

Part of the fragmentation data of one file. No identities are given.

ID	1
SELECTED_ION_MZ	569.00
m/z|rel_int
120.0000|100
75.0000|39
146.0000|39
73.0000|37
91.0000|34
130.0000|23
103.0000|15
77.0000|14
74.0000|10
121.0000|9
118.0000|6
92.0000|5
76.0000|4
93.0000|4
131.0000|4
119.0000|4
87.0000|4
89.0000|3
204.0000|3
102.0000|3
104.0000|3
78.0000|2
86.0000|2
147.0000|2
217.0000|2
222.0000|2
90.0000|2
117.0000|2

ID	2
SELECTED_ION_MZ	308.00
m/z|rel_int
71.0000|100
241.0000|99
73.0000|55
85.0000|49
133.0000|34
163.0000|29
75.0000|29
70.0000|24
98.0000|20
89.0000|19
211.0000|18
135.0000|17
242.0000|16
84.0000|12
79.0000|11
77.0000|10
99.0000|10
195.0000|9
113.0000|8
72.0000|7
256.0000|7
243.0000|7
83.0000|7
137.0000|6
103.0000|6
74.0000|6
119.0000|6
91.0000|6

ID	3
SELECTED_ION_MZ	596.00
m/z|rel_int
73.0000|100
144.0000|87
75.0000|13
100.0000|13
218.0000|13
145.0000|12
74.0000|10
79.0000|6
146.0000|4
72.0000|4
78.0000|4
86.0000|3
103.0000|3
133.0000|3
70.0000|3
129.0000|3
219.0000|3
131.0000|2
114.0000|2
71.0000|2
85.0000|2
128.0000|2
130.0000|2
132.0000|2
171.0000|2
101.0000|2
77.0000|2
147.0000|2

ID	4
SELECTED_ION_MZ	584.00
m/z|rel_int
147.0000|100
73.0000|44
75.0000|18
148.0000|16
144.0000|15
149.0000|9
72.0000|5
233.0000|5
74.0000|4
133.0000|4
99.0000|3
218.0000|2
131.0000|2
145.0000|2
234.0000|2
101.0000|2
146.0000|2
102.0000|1
132.0000|1
87.0000|1
219.0000|1
235.0000|1
251.0000|1
135.0000|1
236.0000|1
160.0000|1
248.0000|1

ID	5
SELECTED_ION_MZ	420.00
m/z|rel_int
73.0000|100
144.0000|47
147.0000|43
75.0000|22
74.0000|10
281.0000|9
100.0000|8
218.0000|7
148.0000|6
145.0000|6
133.0000|5
70.0000|5
103.0000|4
72.0000|4
117.0000|4
149.0000|4
101.0000|3
78.0000|3
171.0000|3
282.0000|3
131.0000|2
99.0000|2
146.0000|2
135.0000|2
79.0000|2
115.0000|2
132.0000|2
219.0000|2

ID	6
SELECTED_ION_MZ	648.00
m/z|rel_int
169.0000|100
75.0000|31
73.0000|22
139.0000|13
97.0000|12
170.0000|11
76.0000|11
77.0000|11
125.0000|9
184.0000|7
149.0000|7
178.0000|6
171.0000|6
102.0000|4
147.0000|4
120.0000|4
173.0000|4
132.0000|3
151.0000|3
74.0000|3
79.0000|3
166.0000|3
83.0000|3
95.0000|3
137.0000|3
99.0000|3
148.0000|3
78.0000|3

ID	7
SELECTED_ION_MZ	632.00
m/z|rel_int
147.0000|100
75.0000|62
73.0000|42
117.0000|30
148.0000|14
233.0000|14
71.0000|11
170.0000|9
149.0000|8
116.0000|8
143.0000|7
158.0000|7
133.0000|6
85.0000|6
186.0000|5
98.0000|5
103.0000|5
234.0000|5
84.0000|4
201.0000|4
204.0000|4
99.0000|3
118.0000|3
72.0000|3
77.0000|3
129.0000|3
88.0000|3
76.0000|2

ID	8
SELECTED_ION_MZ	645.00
m/z|rel_int
156.0000|100
100.0000|41
79.0000|17
102.0000|15
166.0000|11
112.0000|9
80.0000|8
70.0000|7
78.0000|7
77.0000|5
481.0000|4
138.0000|3
341.0000|3
189.0000|3
184.0000|3
562.0000|3
477.0000|2
81.0000|2
449.0000|2
135.0000|2
172.0000|2
181.0000|2
386.0000|2
142.0000|2
190.0000|2
136.0000|2
396.0000|2
514.0000|2

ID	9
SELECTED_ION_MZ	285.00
m/z|rel_int
147.0000|100
73.0000|68
75.0000|61
117.0000|34
148.0000|16
233.0000|16
149.0000|9
143.0000|9
133.0000|6
101.0000|6
103.0000|5
116.0000|5
74.0000|4
76.0000|4
85.0000|4
204.0000|4
72.0000|3
88.0000|3
129.0000|3
118.0000|3
115.0000|3
77.0000|3
109.0000|2
119.0000|2
234.0000|2
156.0000|2
235.0000|1
144.0000|1

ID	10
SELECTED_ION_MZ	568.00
m/z|rel_int
73.0000|100
147.0000|61
156.0000|31
117.0000|25
72.0000|17
75.0000|17
89.0000|12
248.0000|8
116.0000|8
148.0000|8
98.0000|8
84.0000|7
100.0000|7
74.0000|7
158.0000|5
133.0000|5
171.0000|4
103.0000|4
83.0000|4
233.0000|4
71.0000|4
101.0000|4
79.0000|4
186.0000|3
149.0000|3
201.0000|3
70.0000|3
86.0000|3

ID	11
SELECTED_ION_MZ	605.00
m/z|rel_int
171.0000|100
99.0000|97
100.0000|34
73.0000|15
172.0000|15
71.0000|15
75.0000|13
70.0000|12
114.0000|8
173.0000|7
84.0000|7
186.0000|6
72.0000|6
74.0000|6
89.0000|5
101.0000|4
85.0000|4
111.0000|3
127.0000|3
194.0000|3
76.0000|3
155.0000|3
96.0000|2
169.0000|2
86.0000|2
119.0000|2
141.0000|2
97.0000|2

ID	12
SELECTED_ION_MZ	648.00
m/z|rel_int
73.0000|100
75.0000|43
147.0000|23
198.0000|13
89.0000|12
74.0000|11
156.0000|11
112.0000|5
170.0000|4
77.0000|4
186.0000|4
84.0000|4
72.0000|3
148.0000|3
288.0000|3
76.0000|3
133.0000|3
126.0000|3
229.0000|3
304.0000|3
82.0000|3
202.0000|3
199.0000|3
149.0000|2
99.0000|2
154.0000|2
70.0000|2
157.0000|2

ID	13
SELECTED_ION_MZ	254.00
m/z|rel_int
147.0000|100
189.0000|43
73.0000|38
148.0000|16
171.0000|16
74.0000|15
99.0000|14
75.0000|11
100.0000|10
72.0000|8
190.0000|8
87.0000|8
149.0000|8
130.0000|7
131.0000|7
146.0000|7
173.0000|7
79.0000|6
70.0000|6
71.0000|6
132.0000|6
191.0000|4
101.0000|3
115.0000|3
133.0000|3
172.0000|3
85.0000|2
78.0000|2

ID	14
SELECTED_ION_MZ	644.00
m/z|rel_int
73.0000|100
116.0000|22
103.0000|11
77.0000|11
100.0000|10
228.0000|9
117.0000|9
89.0000|8
78.0000|7
101.0000|7
74.0000|7
80.0000|5
118.0000|5
184.0000|4
88.0000|3
127.0000|3
139.0000|3
299.0000|3
96.0000|3
152.0000|3
534.0000|3
410.0000|3
145.0000|3
419.0000|3
450.0000|3
193.0000|2
105.0000|2
128.0000|2

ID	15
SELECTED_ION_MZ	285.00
m/z|rel_int
116.0000|100
73.0000|90
132.0000|67
75.0000|47
74.0000|13
144.0000|12
103.0000|12
117.0000|10
133.0000|8
130.0000|7
146.0000|7
100.0000|6
88.0000|6
118.0000|4
76.0000|4
159.0000|4
102.0000|4
219.0000|3
87.0000|3
77.0000|3
72.0000|3
131.0000|3
234.0000|3
134.0000|2
86.0000|2
89.0000|2
145.0000|2
70.0000|1

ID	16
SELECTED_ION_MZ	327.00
m/z|rel_int
73.0000|100
174.0000|78
100.0000|30
86.0000|29
147.0000|16
175.0000|13
133.0000|11
74.0000|9
176.0000|6
130.0000|5
131.0000|5
101.0000|4
87.0000|4
114.0000|3
102.0000|3
72.0000|3
148.0000|3
88.0000|2
117.0000|2
134.0000|2
75.0000|2
115.0000|2
70.0000|1
103.0000|1
262.0000|1
149.0000|1
119.0000|1
172.0000|1

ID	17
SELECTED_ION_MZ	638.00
m/z|rel_int
105.0000|100
77.0000|98
179.0000|75
135.0000|62
73.0000|14
99.0000|12
180.0000|11
79.0000|11
75.0000|10
78.0000|10
171.0000|10
136.0000|9
76.0000|8
106.0000|7
194.0000|6
74.0000|5
81.0000|3
181.0000|3
91.0000|3
71.0000|2
193.0000|2
172.0000|2
137.0000|2
85.0000|2
90.0000|2
122.0000|2
127.0000|2
155.0000|2

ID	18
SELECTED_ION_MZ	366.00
m/z|rel_int
73.0000|100
299.0000|51
133.0000|16
300.0000|14
211.0000|13
74.0000|9
314.0000|8
75.0000|8
301.0000|7
193.0000|6
135.0000|6
207.0000|5
191.0000|5
115.0000|4
181.0000|4
137.0000|4
283.0000|4
77.0000|3
103.0000|3
119.0000|3
225.0000|3
151.0000|3
134.0000|2
315.0000|2
72.0000|2
105.0000|2
121.0000|2
131.0000|2

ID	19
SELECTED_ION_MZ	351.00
m/z|rel_int
158.0000|100
73.0000|87
102.0000|20
159.0000|14
147.0000|12
74.0000|11
71.0000|11
75.0000|11
100.0000|9
85.0000|7
84.0000|5
130.0000|4
70.0000|4
86.0000|4
160.0000|4
232.0000|3
116.0000|3
300.0000|3
72.0000|3
103.0000|2
115.0000|2
128.0000|2
218.0000|2
133.0000|2
132.0000|2
99.0000|2
79.0000|2
142.0000|2

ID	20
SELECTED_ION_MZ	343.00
m/z|rel_int
73.0000|100
147.0000|50
117.0000|27
103.0000|23
133.0000|21
205.0000|15
75.0000|9
74.0000|8
148.0000|7
149.0000|7
218.0000|6
131.0000|6
101.0000|6
129.0000|5
89.0000|4
118.0000|3
134.0000|3
206.0000|3
104.0000|3
119.0000|3
204.0000|3
72.0000|2
177.0000|2
175.0000|2
203.0000|2
191.0000|2
105.0000|2
219.0000|1

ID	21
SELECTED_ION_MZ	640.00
m/z|rel_int
73.0000|100
96.0000|93
147.0000|55
75.0000|49
103.0000|35
117.0000|35
170.0000|27
205.0000|24
142.0000|20
185.0000|17
98.0000|13
133.0000|11
116.0000|10
218.0000|9
181.0000|9
89.0000|9
101.0000|9
148.0000|8
271.0000|8
93.0000|8
111.0000|7
79.0000|7
74.0000|7
72.0000|7
149.0000|6
128.0000|6
97.0000|6
188.0000|6

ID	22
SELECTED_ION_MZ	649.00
m/z|rel_int
130.0000|100
146.0000|81
73.0000|44
144.0000|26
71.0000|23
79.0000|18
100.0000|13
147.0000|13
77.0000|12
75.0000|10
115.0000|9
103.0000|9
185.0000|9
177.0000|8
76.0000|7
70.0000|6
85.0000|6
131.0000|6
139.0000|6
183.0000|6
127.0000|5
191.0000|5
431.0000|5
159.0000|5
292.0000|5
464.0000|5
84.0000|5
86.0000|5

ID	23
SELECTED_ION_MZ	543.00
m/z|rel_int
73.0000|100
75.0000|45
246.0000|25
128.0000|21
147.0000|17
84.0000|16
156.0000|11
74.0000|10
77.0000|8
100.0000|7
247.0000|5
133.0000|5
230.0000|5
129.0000|4
72.0000|4
149.0000|4
76.0000|3
148.0000|3
140.0000|2
158.0000|2
131.0000|2
248.0000|2
157.0000|2
114.0000|2
130.0000|2
85.0000|2
101.0000|2
103.0000|2

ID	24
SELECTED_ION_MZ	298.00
m/z|rel_int
184.0000|100
73.0000|84
75.0000|45
99.0000|35
117.0000|18
156.0000|14
130.0000|12
185.0000|12
74.0000|11
127.0000|10
158.0000|8
86.0000|7
100.0000|7
72.0000|6
147.0000|6
142.0000|5
128.0000|5
85.0000|5
116.0000|5
71.0000|4
186.0000|4
219.0000|4
87.0000|4
70.0000|4
131.0000|4
146.0000|4
76.0000|3
132.0000|3

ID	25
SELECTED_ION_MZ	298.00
m/z|rel_int
73.0000|100
117.0000|36
75.0000|29
130.0000|25
147.0000|13
74.0000|11
131.0000|9
219.0000|9
146.0000|8
132.0000|8
87.0000|6
118.0000|4
133.0000|3
76.0000|3
101.0000|3
148.0000|3
72.0000|2
115.0000|2
220.0000|2
100.0000|2
114.0000|2
158.0000|2
116.0000|2
102.0000|2
119.0000|2
77.0000|2
86.0000|1
103.0000|1

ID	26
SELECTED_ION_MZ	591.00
m/z|rel_int
73.0000|100
158.0000|93
130.0000|15
218.0000|13
159.0000|12
100.0000|12
132.0000|10
219.0000|9
74.0000|8
146.0000|7
102.0000|7
131.0000|6
232.0000|5
79.0000|4
115.0000|4
183.0000|4
220.0000|3
114.0000|3
231.0000|2
116.0000|2
148.0000|2
77.0000|2
221.0000|2
76.0000|1
129.0000|1
160.0000|1
92.0000|1
123.0000|1

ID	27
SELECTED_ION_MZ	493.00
m/z|rel_int
73.0000|100
142.0000|56
86.0000|22
100.0000|14
75.0000|12
147.0000|8
133.0000|8
143.0000|7
71.0000|4
197.0000|4
79.0000|4
74.0000|3
70.0000|3
83.0000|3
87.0000|3
276.0000|3
111.0000|2
148.0000|2
97.0000|2
72.0000|2
140.0000|2
78.0000|2
84.0000|2
88.0000|2
134.0000|1
144.0000|1
160.0000|1
341.0000|1

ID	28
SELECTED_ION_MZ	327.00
m/z|rel_int
73.0000|100
174.0000|39
147.0000|37
75.0000|25
86.0000|20
100.0000|17
74.0000|10
133.0000|9
175.0000|7
142.0000|7
148.0000|6
248.0000|6
72.0000|4
116.0000|4
101.0000|3
87.0000|3
176.0000|3
131.0000|3
149.0000|3
160.0000|3
117.0000|3
143.0000|2
276.0000|2
76.0000|2
85.0000|2
98.0000|2
144.0000|2
70.0000|2

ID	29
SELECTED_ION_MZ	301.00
m/z|rel_int
73.0000|100
102.0000|76
147.0000|36
75.0000|31
86.0000|21
100.0000|20
115.0000|15
74.0000|11
103.0000|9
133.0000|9
148.0000|6
232.0000|5
72.0000|5
116.0000|5
117.0000|4
87.0000|4
216.0000|4
131.0000|4
101.0000|4
149.0000|3
104.0000|3
160.0000|3
180.0000|2
98.0000|2
136.0000|2
144.0000|2
78.0000|2
88.0000|2

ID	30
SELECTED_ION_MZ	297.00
m/z|rel_int
73.0000|100
147.0000|83
75.0000|22
148.0000|13
86.0000|12
133.0000|10
74.0000|9
83.0000|9
100.0000|7
149.0000|7
245.0000|6
84.0000|3
115.0000|3
117.0000|3
131.0000|3
72.0000|3
143.0000|2
170.0000|2
85.0000|2
87.0000|2
101.0000|2
103.0000|2
98.0000|2
126.0000|2
130.0000|2
70.0000|2
76.0000|2
246.0000|2

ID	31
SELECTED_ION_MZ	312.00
m/z|rel_int
147.0000|100
73.0000|59
75.0000|40
148.0000|16
129.0000|11
247.0000|10
149.0000|9
74.0000|6
172.0000|5
133.0000|4
72.0000|3
76.0000|3
173.0000|3
131.0000|2
116.0000|2
248.0000|2
77.0000|2
115.0000|2
86.0000|2
117.0000|2
130.0000|2
85.0000|1
113.0000|1

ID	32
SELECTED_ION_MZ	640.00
m/z|rel_int
183.0000|100
111.0000|67
109.0000|65
81.0000|65
99.0000|26
75.0000|19
139.0000|16
169.0000|16
113.0000|15
184.0000|13
91.0000|12
180.0000|11
155.0000|8
95.0000|8
73.0000|8
123.0000|7
83.0000|7
112.0000|7
85.0000|7
79.0000|6
77.0000|6
185.0000|5
110.0000|5
98.0000|4
198.0000|4
121.0000|3
92.0000|3
179.0000|3

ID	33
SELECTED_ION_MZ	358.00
m/z|rel_int
73.0000|100
147.0000|31
189.0000|18
133.0000|17
103.0000|15
102.0000|13
75.0000|11
117.0000|9
74.0000|8
292.0000|6
148.0000|5
101.0000|5
130.0000|4
190.0000|4
205.0000|4
131.0000|3
149.0000|3
89.0000|3
134.0000|2
72.0000|2
191.0000|2
293.0000|2
104.0000|2
135.0000|2
119.0000|2
307.0000|2
175.0000|2
71.0000|1

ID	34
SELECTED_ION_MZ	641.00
m/z|rel_int
147.0000|100
73.0000|58
75.0000|25
148.0000|15
97.0000|9
149.0000|9
215.0000|7
259.0000|7
141.0000|4
83.0000|3
98.0000|3
216.0000|2
260.0000|2
230.0000|2
122.0000|2
93.0000|1
142.0000|1
183.0000|1
254.0000|1
393.0000|1
440.0000|1
521.0000|1
74.0000|1

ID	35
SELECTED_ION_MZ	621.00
m/z|rel_int
73.0000|100
99.0000|64
147.0000|32
117.0000|30
241.0000|30
75.0000|29
101.0000|17
100.0000|16
103.0000|16
113.0000|15
72.0000|14
255.0000|14
126.0000|13
116.0000|12
256.0000|11
102.0000|7
131.0000|7
242.0000|6
87.0000|5
74.0000|5
119.0000|4
292.0000|3
148.0000|3
98.0000|3
257.0000|3
133.0000|2
185.0000|2
149.0000|2

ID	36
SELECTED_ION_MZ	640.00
m/z|rel_int
73.0000|100
184.0000|80
134.0000|73
77.0000|66
86.0000|44
100.0000|26
285.0000|17
174.0000|16
71.0000|14
110.0000|11
78.0000|11
70.0000|10
74.0000|9
75.0000|9
130.0000|8
135.0000|8
88.0000|8
185.0000|8
118.0000|7
143.0000|6
72.0000|6
140.0000|6
183.0000|5
101.0000|5
91.0000|4
172.0000|4
186.0000|4
97.0000|4

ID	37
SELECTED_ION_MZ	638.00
m/z|rel_int
73.0000|100
75.0000|88
180.0000|39
78.0000|39
136.0000|27
147.0000|27
77.0000|20
89.0000|18
117.0000|16
101.0000|14
103.0000|13
133.0000|13
79.0000|12
74.0000|12
76.0000|9
93.0000|9
72.0000|7
102.0000|7
100.0000|7
152.0000|7
116.0000|7
106.0000|6
181.0000|6
81.0000|6
185.0000|6
169.0000|5
131.0000|5
221.0000|4

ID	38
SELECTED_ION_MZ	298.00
m/z|rel_int
73.0000|100
245.0000|94
147.0000|71
75.0000|69
83.0000|25
143.0000|25
246.0000|18
133.0000|16
148.0000|10
115.0000|10
74.0000|10
149.0000|9
84.0000|9
155.0000|9
247.0000|8
127.0000|5
217.0000|5
76.0000|4
85.0000|4
157.0000|4
72.0000|3
113.0000|3
144.0000|3
77.0000|3
82.0000|3
99.0000|3
98.0000|2
128.0000|2

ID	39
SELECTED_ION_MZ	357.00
m/z|rel_int
73.0000|100
204.0000|52
218.0000|29
100.0000|26
75.0000|13
147.0000|13
205.0000|11
103.0000|9
116.0000|8
133.0000|7
74.0000|7
219.0000|6
206.0000|4
191.0000|4
101.0000|4
132.0000|4
278.0000|3
72.0000|3
115.0000|3
220.0000|3
189.0000|3
114.0000|2
88.0000|2
102.0000|2
131.0000|2
216.0000|2
86.0000|2
148.0000|2

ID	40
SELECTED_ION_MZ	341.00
m/z|rel_int
73.0000|100
100.0000|61
188.0000|59
147.0000|20
114.0000|14
133.0000|13
189.0000|10
74.0000|9
262.0000|8
75.0000|7
101.0000|7
131.0000|5
190.0000|5
130.0000|4
192.0000|4
148.0000|3
104.0000|3
117.0000|3
115.0000|3
102.0000|3
72.0000|3
116.0000|2
134.0000|2
263.0000|2
70.0000|2
149.0000|2
158.0000|2
290.0000|2

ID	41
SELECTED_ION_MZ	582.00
m/z|rel_int
73.0000|100
75.0000|51
117.0000|27
74.0000|10
129.0000|10
103.0000|10
215.0000|10
147.0000|9
131.0000|9
132.0000|8
133.0000|7
72.0000|6
100.0000|6
146.0000|6
130.0000|5
114.0000|5
116.0000|4
76.0000|4
81.0000|3
101.0000|3
118.0000|3
77.0000|3
145.0000|3
172.0000|2
191.0000|2
70.0000|2
79.0000|2
84.0000|2

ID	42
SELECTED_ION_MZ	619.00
m/z|rel_int
73.0000|100
75.0000|71
85.0000|47
115.0000|40
159.0000|39
131.0000|27
116.0000|21
130.0000|20
101.0000|17
71.0000|12
74.0000|10
117.0000|6
84.0000|6
160.0000|5
79.0000|5
99.0000|5
77.0000|5
87.0000|4
76.0000|4
86.0000|4
70.0000|3
103.0000|3
132.0000|3
158.0000|3
102.0000|3
104.0000|2
91.0000|2
72.0000|2

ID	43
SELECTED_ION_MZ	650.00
m/z|rel_int
93.0000|100
95.0000|38
219.0000|32
221.0000|23
183.0000|19
79.0000|18
234.0000|15
89.0000|13
77.0000|13
104.0000|10
98.0000|10
192.0000|9
125.0000|9
91.0000|8
151.0000|8
83.0000|8
78.0000|8
94.0000|8
100.0000|7
158.0000|7
71.0000|7
121.0000|6
127.0000|6
193.0000|6
220.0000|6
236.0000|6
97.0000|6
105.0000|6

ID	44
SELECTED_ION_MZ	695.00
m/z|rel_int
73.0000|100
262.0000|40
75.0000|16
117.0000|12
263.0000|9
130.0000|9
74.0000|8
147.0000|7
144.0000|5
101.0000|5
103.0000|4
264.0000|3
100.0000|3
133.0000|3
172.0000|3
116.0000|2
131.0000|2
88.0000|2
96.0000|2
174.0000|2
102.0000|1
118.0000|1
146.0000|1
128.0000|1
350.0000|1
76.0000|1
86.0000|1
89.0000|1

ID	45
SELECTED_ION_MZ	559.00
m/z|rel_int
73.0000|100
117.0000|40
75.0000|31
147.0000|21
85.0000|17
116.0000|16
115.0000|15
159.0000|15
131.0000|11
71.0000|10
133.0000|9
143.0000|8
74.0000|7
101.0000|7
149.0000|7
130.0000|5
118.0000|5
306.0000|5
234.0000|4
151.0000|4
233.0000|4
148.0000|3
144.0000|3
87.0000|3
158.0000|2
245.0000|2
175.0000|2
119.0000|2

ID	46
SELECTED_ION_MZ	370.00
m/z|rel_int
73.0000|100
117.0000|25
101.0000|17
219.0000|17
218.0000|16
147.0000|12
75.0000|12
100.0000|10
74.0000|9
129.0000|7
128.0000|6
133.0000|6
132.0000|5
220.0000|4
291.0000|4
131.0000|4
130.0000|4
102.0000|3
118.0000|3
292.0000|3
203.0000|3
72.0000|2
86.0000|2
103.0000|2
114.0000|2
148.0000|2
115.0000|2
202.0000|2

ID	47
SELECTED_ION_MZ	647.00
m/z|rel_int
73.0000|100
117.0000|73
147.0000|38
143.0000|24
243.0000|14
85.0000|13
116.0000|12
306.0000|11
72.0000|10
219.0000|8
159.0000|8
75.0000|7
131.0000|7
148.0000|6
101.0000|6
150.0000|5
165.0000|5
394.0000|5
113.0000|5
186.0000|5
234.0000|5
145.0000|4
185.0000|4
233.0000|4
149.0000|4
153.0000|4
227.0000|4
432.0000|4

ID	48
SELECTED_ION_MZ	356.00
m/z|rel_int
73.0000|100
141.0000|48
147.0000|21
75.0000|18
74.0000|9
117.0000|8
100.0000|7
70.0000|7
98.0000|6
130.0000|6
142.0000|6
84.0000|4
103.0000|4
72.0000|4
143.0000|3
133.0000|3
148.0000|3
202.0000|3
86.0000|2
93.0000|2
131.0000|2
71.0000|2
101.0000|2
116.0000|2
149.0000|2
215.0000|2
115.0000|1
219.0000|1

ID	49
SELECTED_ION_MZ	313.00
m/z|rel_int
147.0000|100
73.0000|90
75.0000|32
101.0000|28
103.0000|21
116.0000|16
148.0000|15
247.0000|15
102.0000|15
87.0000|12
131.0000|12
74.0000|8
149.0000|8
133.0000|7
129.0000|6
217.0000|6
130.0000|5
189.0000|4
99.0000|4
89.0000|3
248.0000|3
262.0000|3
85.0000|3
72.0000|2
83.0000|2
191.0000|2
132.0000|2
71.0000|2

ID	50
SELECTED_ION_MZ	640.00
m/z|rel_int
73.0000|100
191.0000|34
147.0000|30
75.0000|22
103.0000|17
157.0000|11
133.0000|9
74.0000|8
149.0000|7
192.0000|7
129.0000|6
101.0000|6
89.0000|6
148.0000|6
131.0000|5
102.0000|5
79.0000|4
170.0000|4
130.0000|3
155.0000|3
77.0000|3
233.0000|3
193.0000|3
72.0000|3
171.0000|3
105.0000|3
113.0000|2
119.0000|2

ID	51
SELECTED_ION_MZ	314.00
m/z|rel_int
73.0000|100
116.0000|39
160.0000|31
75.0000|31
147.0000|24
100.0000|14
74.0000|10
190.0000|8
70.0000|8
117.0000|8
262.0000|6
72.0000|5
148.0000|4
133.0000|4
161.0000|4
86.0000|4
149.0000|4
144.0000|3
76.0000|3
101.0000|2
118.0000|2
102.0000|2
77.0000|2
71.0000|2
191.0000|2
234.0000|2
131.0000|1
162.0000|1
